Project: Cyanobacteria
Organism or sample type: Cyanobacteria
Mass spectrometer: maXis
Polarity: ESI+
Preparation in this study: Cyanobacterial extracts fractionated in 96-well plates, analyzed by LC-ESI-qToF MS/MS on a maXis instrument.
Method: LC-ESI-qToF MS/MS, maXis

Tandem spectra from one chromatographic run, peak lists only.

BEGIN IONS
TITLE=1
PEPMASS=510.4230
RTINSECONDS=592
508.581 100
499.357 17
500.353 14
499.859 11
507.803 7
508.363 6
500.849 6
373.212 5
254.135 5
144.083 5
END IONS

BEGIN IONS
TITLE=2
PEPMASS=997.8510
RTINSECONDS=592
494.568 100
293.250 98
407.824 88
662.277 85
348.968 78
814.256 78
666.123 76
355.156 75
157.084 73
334.202 73
END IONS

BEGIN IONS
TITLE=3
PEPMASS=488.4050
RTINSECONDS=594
486.360 100
485.281 91
188.102 69
276.107 69
351.691 68
312.265 65
210.112 64
486.268 64
486.506 61
334.191 60
END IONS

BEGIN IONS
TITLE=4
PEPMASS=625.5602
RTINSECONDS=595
340.361 100
298.113 72
216.914 69
593.350 60
363.101 59
476.079 56
544.554 56
622.281 56
623.379 56
192.163 55
END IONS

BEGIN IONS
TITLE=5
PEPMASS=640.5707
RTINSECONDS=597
578.471 100
336.260 75
222.168 72
541.434 72
299.258 69
158.968 68
149.138 65
353.236 64
111.044 61
173.139 61
END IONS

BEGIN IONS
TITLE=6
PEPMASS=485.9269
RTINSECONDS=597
442.338 100
483.365 71
314.241 62
433.142 56
292.964 55
385.378 55
443.362 53
145.110 50
451.241 49
479.821 47
END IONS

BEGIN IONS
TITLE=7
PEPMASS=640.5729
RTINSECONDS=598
578.472 100
226.948 91
622.484 81
638.456 67
545.996 65
489.385 64
324.652 61
328.728 60
286.225 58
549.307 58
END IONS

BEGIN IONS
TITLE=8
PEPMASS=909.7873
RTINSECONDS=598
226.950 100
494.561 57
362.928 42
228.956 36
907.548 36
522.601 35
430.912 33
360.154 32
770.855 31
267.151 30
END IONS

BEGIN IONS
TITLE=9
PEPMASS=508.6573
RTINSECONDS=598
441.335 100
442.338 39
306.891 32
426.155 19
491.293 19
251.160 18
440.822 17
256.270 16
247.117 16
505.345 15
END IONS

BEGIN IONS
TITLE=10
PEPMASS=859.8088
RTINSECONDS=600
441.334 100
442.336 38
410.473 12
128.961 12
127.105 11
532.341 11
495.565 11
197.978 10
306.888 10
443.350 10
END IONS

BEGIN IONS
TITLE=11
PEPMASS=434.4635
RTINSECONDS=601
252.871 100
320.860 88
364.940 81
317.169 76
311.285 71
232.132 70
432.354 70
432.264 65
368.339 64
216.961 63
END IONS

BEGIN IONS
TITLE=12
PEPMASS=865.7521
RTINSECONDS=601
388.856 100
226.957 72
253.883 70
571.400 63
584.260 61
718.381 61
203.110 60
448.350 60
441.330 59
527.197 59
END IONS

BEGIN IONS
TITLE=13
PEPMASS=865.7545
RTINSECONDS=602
795.394 100
796.781 79
863.482 79
623.430 75
770.356 67
862.666 66
286.987 65
226.952 64
362.924 64
243.949 62
END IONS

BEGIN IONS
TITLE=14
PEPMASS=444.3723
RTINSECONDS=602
441.334 100
442.258 71
441.241 44
441.307 44
113.094 40
421.767 39
307.676 38
193.167 35
306.909 33
429.267 33
END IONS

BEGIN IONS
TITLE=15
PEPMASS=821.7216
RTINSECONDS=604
747.507 100
685.525 33
362.927 31
546.299 30
748.513 30
185.074 30
270.977 30
619.342 29
819.702 29
268.164 28
END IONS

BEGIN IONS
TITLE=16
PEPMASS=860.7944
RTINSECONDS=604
430.910 100
226.951 93
494.571 83
283.981 71
300.282 69
320.878 68
467.092 68
428.245 64
221.141 63
503.267 60
END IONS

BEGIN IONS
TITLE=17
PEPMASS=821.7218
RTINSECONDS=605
226.952 100
566.894 48
533.237 43
205.086 43
353.216 43
243.952 41
448.320 41
401.359 39
522.602 39
398.331 39
END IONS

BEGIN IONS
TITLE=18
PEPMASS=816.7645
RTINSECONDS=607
226.954 100
378.909 78
447.343 72
494.565 72
749.530 68
510.844 64
348.196 59
268.897 51
489.883 48
567.415 48
END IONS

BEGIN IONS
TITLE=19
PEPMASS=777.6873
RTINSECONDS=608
775.504 100
774.876 92
130.155 90
449.232 88
546.471 88
700.313 85
185.131 84
362.930 84
414.673 82
422.278 82
END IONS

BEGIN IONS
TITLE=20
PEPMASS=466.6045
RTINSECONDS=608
439.854 100
382.420 78
463.782 76
463.302 75
111.118 70
429.333 70
114.066 68
221.831 67
282.909 67
347.324 67
END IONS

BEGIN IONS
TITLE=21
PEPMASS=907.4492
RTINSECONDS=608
487.122 100
172.116 92
522.596 62
485.122 58
226.949 33
439.136 16
173.115 15
116.052 14
413.262 13
566.892 13
END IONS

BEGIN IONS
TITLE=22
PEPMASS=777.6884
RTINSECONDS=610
413.266 100
393.302 56
226.951 37
774.881 32
414.269 31
385.182 26
288.135 24
158.964 23
386.243 23
568.788 23
END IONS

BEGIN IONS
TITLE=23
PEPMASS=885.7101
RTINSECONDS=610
495.301 100
494.567 41
413.264 35
496.304 33
495.570 20
414.271 8
497.307 6
496.569 5
301.143 2
226.954 2
END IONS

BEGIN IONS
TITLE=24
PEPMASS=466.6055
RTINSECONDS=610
358.149 100
464.426 89
214.256 76
464.382 73
243.241 72
385.075 68
242.305 61
397.209 61
420.804 61
409.346 60
END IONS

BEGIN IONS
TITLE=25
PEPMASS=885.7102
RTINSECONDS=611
494.565 100
495.298 54
495.569 41
496.303 16
413.267 14
414.269 11
226.947 8
497.314 7
496.567 7
301.143 5
END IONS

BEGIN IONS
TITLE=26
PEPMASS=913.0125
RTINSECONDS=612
522.594 100
523.601 38
524.602 11
525.599 7
909.663 6
910.678 6
158.963 4
909.495 4
363.292 4
451.388 4
END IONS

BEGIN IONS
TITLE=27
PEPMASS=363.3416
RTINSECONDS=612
158.964 100
361.326 59
226.952 36
249.155 16
248.859 15
227.987 15
224.936 15
305.279 15
148.951 14
300.872 14
END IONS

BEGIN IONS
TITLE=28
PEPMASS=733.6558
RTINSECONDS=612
522.606 100
226.952 97
214.150 79
730.549 79
430.918 76
346.234 70
528.861 70
488.874 69
633.086 68
158.961 66
END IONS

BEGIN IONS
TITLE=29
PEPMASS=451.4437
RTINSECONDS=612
413.266 100
414.265 33
95.048 16
301.144 15
165.011 14
135.049 13
194.155 13
157.104 13
177.113 11
436.425 11
END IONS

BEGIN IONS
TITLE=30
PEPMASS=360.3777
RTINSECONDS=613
158.962 100
358.367 63
309.281 50
226.954 43
219.209 33
252.885 31
304.160 31
143.113 30
358.728 30
235.094 27
END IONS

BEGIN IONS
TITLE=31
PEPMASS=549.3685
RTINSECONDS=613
547.271 100
520.250 64
447.218 57
521.285 54
474.189 48
493.245 46
522.303 43
518.261 42
435.255 34
534.251 32
END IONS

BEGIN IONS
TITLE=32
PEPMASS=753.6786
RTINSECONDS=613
413.266 100
363.283 48
414.269 22
710.373 19
415.264 17
711.376 14
364.291 13
751.529 12
365.137 11
750.520 10
END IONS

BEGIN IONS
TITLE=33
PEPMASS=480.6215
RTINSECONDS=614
413.263 100
311.169 44
178.158 39
373.221 37
439.323 37
398.248 35
415.269 35
456.987 34
463.189 33
242.921 33
END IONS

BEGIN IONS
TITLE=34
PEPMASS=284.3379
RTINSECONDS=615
266.287 100
202.212 62
180.955 58
127.132 55
219.100 52
134.086 51
282.128 51
267.283 46
262.903 45
225.150 44
END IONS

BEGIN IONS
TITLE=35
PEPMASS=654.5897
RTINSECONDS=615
353.230 100
636.474 98
592.491 96
242.933 79
263.132 70
652.525 69
622.380 64
90.974 62
593.499 62
559.427 61
END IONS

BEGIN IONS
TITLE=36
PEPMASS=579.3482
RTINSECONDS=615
503.242 100
535.271 46
504.251 37
505.224 27
552.266 26
551.261 24
475.246 21
536.270 20
503.189 20
226.950 19
END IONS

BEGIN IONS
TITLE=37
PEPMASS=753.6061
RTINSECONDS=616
711.383 100
751.518 89
689.521 82
709.363 60
711.504 59
336.936 57
733.590 57
710.367 56
406.177 55
709.488 53
END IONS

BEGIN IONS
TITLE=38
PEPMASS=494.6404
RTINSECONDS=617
226.952 100
270.315 53
243.289 52
492.541 46
492.447 43
214.164 39
158.967 32
232.125 32
272.696 31
415.305 30
END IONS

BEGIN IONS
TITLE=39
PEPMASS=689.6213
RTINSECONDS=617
686.568 100
371.324 79
587.389 69
378.270 61
591.234 61
368.216 57
655.299 54
163.122 53
342.202 53
596.336 53
END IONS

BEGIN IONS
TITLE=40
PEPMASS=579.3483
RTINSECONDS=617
503.243 100
504.245 37
536.271 34
535.267 28
576.382 21
551.266 20
505.253 20
537.277 15
421.233 15
507.276 14
END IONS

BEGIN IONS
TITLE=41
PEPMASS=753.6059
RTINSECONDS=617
710.383 100
226.951 88
751.516 80
711.380 75
413.265 64
709.377 60
579.524 57
709.500 57
689.515 55
314.220 53
END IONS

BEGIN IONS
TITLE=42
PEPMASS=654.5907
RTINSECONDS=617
652.328 100
559.265 95
651.312 85
637.478 84
636.472 82
654.594 75
394.242 67
536.389 64
228.971 62
265.131 60
END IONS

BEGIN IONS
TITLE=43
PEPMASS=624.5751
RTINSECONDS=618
621.915 100
621.472 80
620.907 78
91.882 60
371.240 59
311.296 57
420.888 57
621.579 57
621.317 55
522.355 54
END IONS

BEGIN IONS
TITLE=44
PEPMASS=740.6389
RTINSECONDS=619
564.491 100
565.491 45
498.372 35
474.367 33
672.973 26
702.864 24
605.234 24
121.019 23
226.951 22
332.821 22
END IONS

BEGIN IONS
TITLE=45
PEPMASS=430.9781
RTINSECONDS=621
226.951 100
158.963 17
398.351 12
397.346 12
227.953 11
157.099 10
379.342 9
189.127 8
184.893 8
428.338 7
END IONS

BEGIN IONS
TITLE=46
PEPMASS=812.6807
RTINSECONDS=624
723.544 100
724.547 83
226.952 59
721.535 56
777.526 48
796.535 41
664.511 40
795.530 40
809.565 39
810.597 39
END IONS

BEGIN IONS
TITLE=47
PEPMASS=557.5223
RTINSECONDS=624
555.368 100
226.948 63
519.771 61
270.129 59
283.331 58
302.144 54
158.114 49
229.098 49
555.880 47
403.352 44
END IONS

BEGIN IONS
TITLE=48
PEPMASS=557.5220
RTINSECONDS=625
226.953 100
554.872 65
117.089 56
555.461 54
356.911 41
514.536 38
553.880 35
177.090 34
426.876 34
555.338 32
END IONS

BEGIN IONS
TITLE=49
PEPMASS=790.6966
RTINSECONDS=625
321.243 100
149.055 73
654.486 73
320.259 69
772.570 69
356.276 60
226.955 58
338.266 45
243.059 44
322.242 39
END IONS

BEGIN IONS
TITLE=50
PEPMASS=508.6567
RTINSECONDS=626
255.137 100
371.168 90
306.894 87
256.134 84
506.521 63
412.323 57
488.837 57
490.405 56
191.074 55
462.181 55
END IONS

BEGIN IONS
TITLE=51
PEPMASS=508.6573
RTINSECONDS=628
151.075 100
439.154 98
226.953 81
211.121 79
494.193 77
467.355 76
506.354 76
479.431 74
284.290 73
268.934 71
END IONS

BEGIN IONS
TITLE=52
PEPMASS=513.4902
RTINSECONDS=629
306.894 100
226.949 88
510.344 72
511.355 71
243.939 69
510.591 68
511.406 64
474.481 59
269.019 46
227.960 41
END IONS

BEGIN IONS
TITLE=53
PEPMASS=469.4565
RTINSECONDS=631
467.536 100
467.349 98
466.533 88
466.316 14
99.056 11
282.781 10
466.830 10
131.085 9
330.140 9
467.250 9
END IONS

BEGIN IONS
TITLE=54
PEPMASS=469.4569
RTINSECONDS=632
466.532 100
467.536 64
467.350 43
466.812 11
336.940 9
357.157 8
437.790 8
467.464 7
128.954 7
192.026 7
END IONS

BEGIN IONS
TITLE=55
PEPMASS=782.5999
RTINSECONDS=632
540.328 100
541.334 82
392.272 81
782.605 74
362.921 72
498.903 72
741.056 71
295.754 60
779.647 60
226.950 58
END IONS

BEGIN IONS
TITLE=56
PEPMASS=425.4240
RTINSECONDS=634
380.384 100
218.926 59
184.890 58
385.172 55
133.102 52
165.096 51
273.025 51
146.114 50
293.134 48
245.225 47
END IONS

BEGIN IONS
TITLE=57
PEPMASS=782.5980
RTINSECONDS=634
780.593 100
226.947 99
540.325 97
372.391 79
779.518 79
392.272 74
542.450 74
655.403 74
430.923 73
515.791 72
END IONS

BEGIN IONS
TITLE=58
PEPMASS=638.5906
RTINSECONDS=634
226.950 100
635.535 74
636.480 74
635.463 72
430.907 71
304.254 61
158.960 60
283.265 58
63.985 51
596.712 51
END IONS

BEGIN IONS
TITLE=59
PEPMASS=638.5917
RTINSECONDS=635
226.950 100
362.925 87
158.962 76
635.398 70
567.444 68
431.918 62
311.296 61
620.473 60
430.909 59
283.265 55
END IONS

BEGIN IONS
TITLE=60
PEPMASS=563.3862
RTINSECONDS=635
561.279 100
535.309 84
226.951 79
435.259 69
362.922 59
561.393 55
430.913 35
447.208 34
560.530 34
344.400 33
END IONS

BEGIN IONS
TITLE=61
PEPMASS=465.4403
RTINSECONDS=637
463.272 100
158.966 87
450.016 79
463.783 76
420.313 69
149.139 66
463.187 66
347.291 63
194.116 61
284.820 60
END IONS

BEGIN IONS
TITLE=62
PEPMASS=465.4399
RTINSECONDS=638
463.300 100
463.280 87
226.954 59
463.520 44
463.348 34
463.224 28
431.369 25
270.243 24
444.407 24
463.422 24
END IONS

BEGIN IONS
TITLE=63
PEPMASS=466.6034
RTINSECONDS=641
401.296 100
463.279 100
130.126 65
226.953 64
463.781 63
252.886 58
449.440 56
423.749 55
399.310 53
464.351 53
END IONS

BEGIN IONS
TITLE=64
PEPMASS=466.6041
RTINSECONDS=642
401.296 100
225.220 76
376.227 74
129.989 73
422.799 71
434.359 70
397.221 67
111.152 64
330.948 64
405.238 64
END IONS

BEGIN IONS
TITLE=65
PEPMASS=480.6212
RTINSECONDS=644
441.295 100
442.299 31
477.312 16
364.241 15
181.049 15
447.310 15
255.283 14
133.089 13
173.152 13
203.068 13
END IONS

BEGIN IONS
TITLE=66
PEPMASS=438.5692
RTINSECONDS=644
371.154 100
436.356 98
360.324 97
436.495 90
246.855 88
396.725 87
121.039 73
214.252 68
383.308 68
301.211 65
END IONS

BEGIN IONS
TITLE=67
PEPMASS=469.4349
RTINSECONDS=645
466.532 100
467.534 30
401.298 17
466.808 17
134.025 14
352.804 14
466.348 13
159.968 12
334.151 9
466.382 9
END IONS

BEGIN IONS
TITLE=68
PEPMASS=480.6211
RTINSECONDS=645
442.302 100
441.294 87
211.037 47
413.271 41
158.961 39
226.958 38
240.264 34
269.861 33
439.190 32
282.825 31
END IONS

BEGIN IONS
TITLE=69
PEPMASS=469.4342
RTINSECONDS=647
467.534 100
466.532 73
265.962 57
401.300 31
402.308 31
466.828 31
332.827 28
242.280 26
336.123 24
135.006 23
END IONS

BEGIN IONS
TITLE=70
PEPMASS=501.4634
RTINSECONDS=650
226.952 100
362.918 23
294.937 18
499.364 17
158.964 13
430.911 13
363.935 11
389.854 9
320.868 8
429.751 8
END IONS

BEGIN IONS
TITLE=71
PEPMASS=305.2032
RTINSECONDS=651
303.147 100
303.105 93
123.113 67
90.975 63
236.988 59
260.237 57
303.191 57
287.170 53
END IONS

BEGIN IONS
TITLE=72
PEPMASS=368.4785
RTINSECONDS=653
366.372 100
284.293 38
252.874 10
329.116 10
285.300 10
239.935 8
184.887 8
314.797 7
230.828 6
256.262 6
END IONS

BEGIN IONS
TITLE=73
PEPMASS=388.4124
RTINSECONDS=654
350.802 100
47.959 94
348.335 86
153.006 84
386.875 84
148.115 82
361.759 74
365.779 74
371.242 73
385.289 73
END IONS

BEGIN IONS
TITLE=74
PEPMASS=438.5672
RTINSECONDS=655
214.252 100
371.168 77
372.170 66
392.338 53
198.055 49
158.964 45
308.795 43
286.326 41
165.140 39
186.222 39
END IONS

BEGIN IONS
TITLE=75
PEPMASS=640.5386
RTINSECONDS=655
638.499 100
243.173 94
638.463 86
571.449 75
569.414 72
420.777 70
525.364 69
200.953 68
570.445 68
373.199 66
END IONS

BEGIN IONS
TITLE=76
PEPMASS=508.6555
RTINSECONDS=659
226.953 100
505.406 72
506.423 71
442.295 70
371.158 57
505.349 57
372.181 55
504.331 50
158.958 46
415.777 46
END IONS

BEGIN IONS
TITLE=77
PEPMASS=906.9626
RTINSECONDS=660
226.951 100
227.951 16
634.876 16
362.924 16
838.860 15
903.587 14
86.915 13
158.965 13
294.942 13
522.590 13
END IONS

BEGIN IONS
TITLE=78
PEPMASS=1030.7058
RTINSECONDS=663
226.951 100
366.180 61
280.143 49
430.907 47
158.961 46
751.402 42
1027.589 40
275.741 37
728.370 35
382.058 34
END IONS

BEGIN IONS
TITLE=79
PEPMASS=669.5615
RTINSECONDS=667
226.951 100
362.925 76
667.494 67
416.239 59
283.257 47
667.471 41
430.908 40
666.443 36
634.927 34
498.897 31
END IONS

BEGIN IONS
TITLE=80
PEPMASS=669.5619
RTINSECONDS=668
226.950 100
158.961 40
667.445 39
416.242 38
602.429 36
667.298 31
430.913 27
283.264 26
362.921 25
355.251 24
END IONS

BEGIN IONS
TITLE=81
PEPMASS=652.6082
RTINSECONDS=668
226.951 100
649.455 84
243.942 66
207.136 65
629.394 59
371.134 53
447.947 52
471.975 51
285.305 50
642.684 50
END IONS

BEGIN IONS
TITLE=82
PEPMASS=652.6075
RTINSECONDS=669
649.448 100
226.953 81
515.897 65
650.453 65
177.103 55
436.311 45
379.918 43
639.389 43
467.162 42
301.208 41
END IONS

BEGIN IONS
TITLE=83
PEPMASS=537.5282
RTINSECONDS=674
453.782 100
535.324 91
137.063 74
489.811 70
471.798 67
270.261 63
160.975 62
172.867 62
447.771 62
471.357 60
END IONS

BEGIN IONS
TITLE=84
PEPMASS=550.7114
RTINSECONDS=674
497.277 100
226.961 62
485.355 61
548.374 49
158.960 43
371.096 43
547.683 43
491.142 41
507.775 41
548.196 41
END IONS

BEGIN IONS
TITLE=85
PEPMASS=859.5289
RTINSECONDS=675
146.117 100
321.152 80
594.436 76
280.141 71
265.116 70
362.925 70
855.546 70
657.515 69
288.010 65
263.124 64
END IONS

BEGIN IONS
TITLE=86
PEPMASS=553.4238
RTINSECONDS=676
497.280 100
498.282 36
550.629 11
551.364 8
551.625 6
499.284 5
441.216 4
226.950 2
442.217 2
550.582 2
END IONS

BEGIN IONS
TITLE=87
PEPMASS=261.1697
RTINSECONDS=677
178.991 100
187.141 90
218.042 83
249.102 81
190.903 79
136.086 77
259.110 77
114.062 71
END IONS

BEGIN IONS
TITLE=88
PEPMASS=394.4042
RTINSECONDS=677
226.949 100
134.096 77
173.074 54
322.250 45
392.685 44
349.193 43
158.970 40
392.196 40
135.101 37
324.264 37
END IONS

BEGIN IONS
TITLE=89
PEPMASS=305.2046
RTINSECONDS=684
305.204 100
303.190 73
303.130 47
291.241 38
236.988 35
243.167 35
283.814 35
303.101 35
245.101 33
263.159 31
END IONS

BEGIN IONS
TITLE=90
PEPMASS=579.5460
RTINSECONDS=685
576.468 100
254.285 94
441.330 81
577.614 80
577.392 70
576.893 68
576.381 65
536.575 58
269.306 57
243.940 56
END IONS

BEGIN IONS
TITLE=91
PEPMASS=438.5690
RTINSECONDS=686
371.168 100
422.418 53
404.340 51
255.287 49
397.380 48
214.254 47
146.121 45
158.964 43
355.074 42
372.165 42
END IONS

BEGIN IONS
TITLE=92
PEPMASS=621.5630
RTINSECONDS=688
618.473 100
619.491 69
198.051 67
619.445 65
556.445 63
407.281 60
341.262 59
230.040 57
142.936 56
586.369 55
END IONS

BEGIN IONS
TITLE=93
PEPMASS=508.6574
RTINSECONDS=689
469.333 100
469.372 99
470.374 99
256.262 94
506.569 94
256.296 83
469.427 82
439.139 78
505.350 74
385.904 73
END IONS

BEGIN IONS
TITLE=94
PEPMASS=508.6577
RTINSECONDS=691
270.316 100
256.299 93
469.351 87
352.880 72
439.141 72
262.907 61
301.173 59
313.368 59
240.095 58
438.236 57
END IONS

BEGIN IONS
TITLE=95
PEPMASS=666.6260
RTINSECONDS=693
226.950 100
430.912 91
388.233 57
362.925 56
158.965 44
440.242 44
498.899 44
387.265 40
663.764 38
472.397 36
END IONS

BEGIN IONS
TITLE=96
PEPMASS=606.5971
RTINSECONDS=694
603.413 100
603.456 76
404.920 67
226.949 65
463.310 62
488.466 61
604.405 61
336.917 58
419.440 57
310.363 56
END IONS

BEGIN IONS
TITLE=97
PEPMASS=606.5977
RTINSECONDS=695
164.918 100
604.413 97
604.478 60
520.584 53
603.412 49
603.460 49
604.536 49
574.354 47
283.260 44
471.342 44
END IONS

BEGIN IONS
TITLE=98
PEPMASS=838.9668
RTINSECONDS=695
226.950 100
634.878 19
430.917 17
158.963 17
566.894 17
362.926 16
702.867 15
498.905 13
770.855 13
294.944 12
END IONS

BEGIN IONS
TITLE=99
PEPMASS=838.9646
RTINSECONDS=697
226.950 100
566.888 31
429.331 25
498.893 21
702.868 20
291.203 16
770.850 14
567.933 13
158.962 12
836.587 11
END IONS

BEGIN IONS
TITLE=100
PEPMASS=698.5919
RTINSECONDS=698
226.952 100
566.887 45
362.925 40
430.915 33
498.912 30
429.326 26
566.312 24
696.642 23
158.960 21
565.310 21
END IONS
